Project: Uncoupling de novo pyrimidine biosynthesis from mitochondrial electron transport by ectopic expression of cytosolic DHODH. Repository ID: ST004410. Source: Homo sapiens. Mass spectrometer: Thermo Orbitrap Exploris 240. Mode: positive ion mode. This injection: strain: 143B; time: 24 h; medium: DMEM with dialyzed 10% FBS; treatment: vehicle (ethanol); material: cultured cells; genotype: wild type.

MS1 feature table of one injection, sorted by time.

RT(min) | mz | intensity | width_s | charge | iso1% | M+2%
6.39 | 79.452 | 3.2e5 | 12 | - | - | -
6.39 | 184.088 | 2.8e5 | 19 | - | - | -
6.39 | 146.118 | 2.4e5 | 16 | - | - | -
6.39 | 212.102 | 2.3e5 | 12 | - | - | -
6.39 | 182.090 | 1.2e5 | 17 | - | - | -
6.39 | 213.092 | 1.1e5 | 33 | - | - | -
6.39 | 218.114 | 8.8e4 | 22 | - | - | -
6.39 | 226.928 | 8.4e4 | 7 | - | - | -
6.41 | 166.058 | 1.0e6 | 7 | - | - | -
6.41 | 378.133 | 2.7e5 | 7 | - | - | -
6.41 | 261.145 | 9.0e4 | 24 | - | - | -
6.41 | 182.092 | 8.4e4 | 13 | - | - | -
6.42 | 195.123 | 6.7e5 | 15 | - | - | -
6.42 | 182.076 | 4.6e5 | 21 | - | - | -
6.42 | 78.786 | 1.7e5 | 13 | - | - | -
6.42 | 95.049 | 1.0e5 | 19 | - | - | -
6.47 | 274.188 | 7.6e4 | 16 | - | - | -
6.50 | 102.128 | 4.2e5 | 4 | - | - | -
6.50 | 79.674 | 2.3e5 | 16 | - | - | -
6.50 | 182.088 | 2.1e5 | 21 | - | - | -
6.53 | 136.076 | 1.2e6 | 8 | - | - | -
6.53 | 306.264 | 7.3e4 | 153 | - | - | -
6.55 | 78.786 | 2.3e5 | 8 | - | - | -
6.56 | 181.038 | 1.2e6 | 20 | - | - | -
6.56 | 237.196 | 9.6e4 | 52 | - | - | -
6.56 | 88.064 | 9.2e4 | 25 | - | - | -
6.58 | 60.081 | 7.5e4 | 9 | - | - | -
6.63 | 716.026 | 7.3e4 | 54 | - | - | -
6.66 | 103.131 | 1.2e5 | 12 | - | - | -
6.69 | 195.123 | 6.9e5 | 18 | - | - | -
6.72 | 104.071 | 7.8e5 | 4 | - | - | -
6.72 | 198.089 | 1.4e5 | 7 | - | - | -
6.72 | 224.059 | 9.1e4 | 12 | - | - | -
6.72 | 211.133 | 6.9e4 | 45 | - | - | -
6.75 | 711.039 | 1.3e5 | 38 | - | - | -
6.75 | 715.033 | 1.2e5 | 37 | - | - | -
6.80 | 314.218 | 7.0e4 | 52 | - | - | -
6.81 | 158.154 | 1.4e5 | 20 | - | - | -
6.81 | 88.112 | 9.4e4 | 9 | - | - | -
6.83 | 195.123 | 6.8e5 | 10 | - | - | -
6.83 | 178.123 | 1.9e5 | 13 | - | - | -
6.83 | 247.129 | 8.7e4 | 8 | - | - | -
6.84 | 105.090 | 8.6e4 | 38 | - | - | -
6.86 | 384.150 | 8.9e4 | 20 | - | - | -
6.88 | 306.049 | 1.8e5 | 8 | - | - | -
6.88 | 249.108 | 9.9e4 | 8 | - | - | -
6.88 | 469.560 | 7.9e4 | 9 | - | - | -
6.88 | 204.087 | 7.9e4 | 15 | - | - | -
6.89 | 275.135 | 2.3e5 | 8 | - | - | -
6.89 | 711.106 | 9.7e4 | 20 | - | - | -
6.91 | 195.123 | 7.6e5 | 5 | - | - | -
6.91 | 212.102 | 1.1e5 | 6 | - | - | -
6.91 | 194.070 | 8.9e4 | 35 | - | - | -
6.91 | 236.150 | 8.1e4 | 12 | - | - | -
6.91 | 419.053 | 7.8e4 | 10 | - | - | -
6.91 | 168.049 | 7.5e4 | 6 | - | - | -
6.91 | 502.051 | 7.2e4 | 15 | - | - | -
6.92 | 166.053 | 1.2e6 | 7 | - | - | -
6.94 | 288.041 | 1.2e5 | 22 | - | - | -
6.94 | 344.091 | 8.7e4 | 8 | - | - | -
6.94 | 209.138 | 8.7e4 | 24 | - | - | -
6.95 | 253.216 | 8.6e4 | 31 | - | - | -
6.97 | 247.058 | 1.1e6 | 8 | 1 | 9 | -
6.97 | 78.786 | 3.9e5 | 25 | - | - | -
6.97 | 471.557 | 2.9e5 | 21 | - | - | -
6.97 | 712.567 | 2.7e5 | 4 | - | - | -
6.97 | 385.129 | 1.2e5 | 8 | - | - | -
6.97 | 388.254 | 1.0e5 | 20 | - | - | -
6.97 | 61.562 | 8.0e4 | 21 | - | - | -
6.97 | 224.113 | 7.5e4 | 23 | - | - | -
6.97 | 99.055 | 7.0e4 | 14 | - | - | -
6.98 | 579.560 | 9.3e4 | 7 | - | - | -
7.00 | 120.066 | 7.2e5 | 7 | - | - | -
7.00 | 524.560 | 1.3e5 | 14 | - | - | -
7.00 | 181.999 | 7.3e4 | 10 | - | - | -
7.00 | 178.267 | 7.0e4 | 9 | - | - | -
7.02 | 259.108 | 3.2e5 | 7 | - | - | -
7.02 | 196.067 | 1.0e5 | 27 | - | - | -
7.02 | 339.547 | 8.9e4 | 8 | - | - | -
7.02 | 61.340 | 8.9e4 | 23 | - | - | -
7.03 | 195.123 | 7.3e5 | 7 | - | - | -
7.03 | 313.546 | 3.5e5 | 25 | - | - | -
7.03 | 394.049 | 2.3e5 | 15 | - | - | -
7.03 | 715.105 | 1.3e5 | 26 | - | - | -
7.03 | 525.559 | 9.8e4 | 19 | - | - | -
7.03 | 339.056 | 9.0e4 | 10 | - | - | -
7.03 | 105.090 | 8.2e4 | 11 | - | - | -
7.03 | 167.107 | 7.6e4 | 23 | - | - | -
7.03 | 350.121 | 7.0e4 | 10 | - | - | -
7.05 | 416.557 | 3.9e5 | 29 | - | - | -
7.05 | 611.055 | 1.9e5 | 19 | - | - | -
7.05 | 258.090 | 9.4e4 | 13 | - | - | -
7.05 | 258.166 | 9.2e4 | 14 | - | - | -
7.05 | 78.564 | 8.6e4 | 36 | - | - | -
7.05 | 523.562 | 7.2e4 | 8 | - | - | -
7.06 | 339.049 | 1.1e6 | 38 | - | - | -
7.06 | 419.552 | 1.1e6 | 35 | - | - | -
7.06 | 874.573 | 1.1e5 | 17 | - | - | -
7.06 | 725.049 | 7.7e4 | 19 | - | - | -
7.08 | 658.067 | 5.5e5 | 42 | - | - | -
